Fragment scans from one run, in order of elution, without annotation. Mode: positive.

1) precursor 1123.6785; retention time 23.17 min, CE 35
863.4290:27 994.5123:71 1037.6316:43 1065.5526:999 1066.5623:26 1095.6067:32 1105.5422:243

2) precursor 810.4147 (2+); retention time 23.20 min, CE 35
666.2159:163 679.8907:331 680.5313:247 722.6893:134 736.5377:999 737.4598:150 788.0789:161 1065.4229:87 1164.5231:180 1165.5240:110

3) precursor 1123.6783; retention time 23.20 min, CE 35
863.5135:25 994.5088:78 1037.5620:43 1065.5833:999 1095.5824:35 1105.6189:251

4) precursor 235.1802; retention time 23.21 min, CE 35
86.0478:999 87.0066:44

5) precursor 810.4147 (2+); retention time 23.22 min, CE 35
679.8265:659 680.6246:404 722.5986:195 736.3284:985 736.9977:999 787.7758:184 788.5413:174 1065.3931:164 1164.4346:372 1165.5032:206

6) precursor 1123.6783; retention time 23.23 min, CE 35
863.4718:24 994.4900:69 1037.6670:41 1065.5236:999 1095.5713:33 1105.5889:239

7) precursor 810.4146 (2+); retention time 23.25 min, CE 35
679.7863:495 680.5152:490 722.6357:213 736.3616:999 737.0157:814 787.8494:183 788.5823:170 1164.4633:303 1165.4778:177 1221.4880:155

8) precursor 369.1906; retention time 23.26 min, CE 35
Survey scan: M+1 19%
189.1842:140 191.0734:225 195.1828:34 207.1757:318 237.0135:999 243.1600:131 251.2193:60 257.1027:32 269.1141:31 351.1824:234

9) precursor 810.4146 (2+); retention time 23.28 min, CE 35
665.8782:88 666.5872:87 680.0780:529 722.6022:147 736.1431:201 736.7651:999 787.8049:103 788.5720:99 1164.4449:204 1165.5291:128

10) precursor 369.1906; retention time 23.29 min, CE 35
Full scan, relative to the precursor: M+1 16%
189.1358:189 191.1545:260 195.0216:55 207.2160:245 213.0084:54 237.0933:999 243.0774:116 251.1684:83 327.3327:68 351.1598:301

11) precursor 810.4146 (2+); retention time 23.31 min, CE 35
666.1021:207 679.8124:444 680.4869:411 722.3442:132 736.3806:999 737.0233:691 788.5291:174 1164.4696:275 1165.5695:171 1221.5454:132

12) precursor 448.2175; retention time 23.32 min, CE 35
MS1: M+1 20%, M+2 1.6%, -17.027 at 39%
194.9797:683 241.2628:315 276.1202:179 286.0538:196 412.2665:180 415.9968:209 420.0780:205 426.3040:226 430.1604:999 430.8871:615

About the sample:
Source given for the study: Cucurbita maxima
Mass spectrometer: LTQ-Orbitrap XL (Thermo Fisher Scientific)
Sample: treatment: boiled; isolate: KDRI2022_SE67_CM0001; organism: Cucurbita maxima; tissue: fruit
Data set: LC-MS analysis of boiled squash
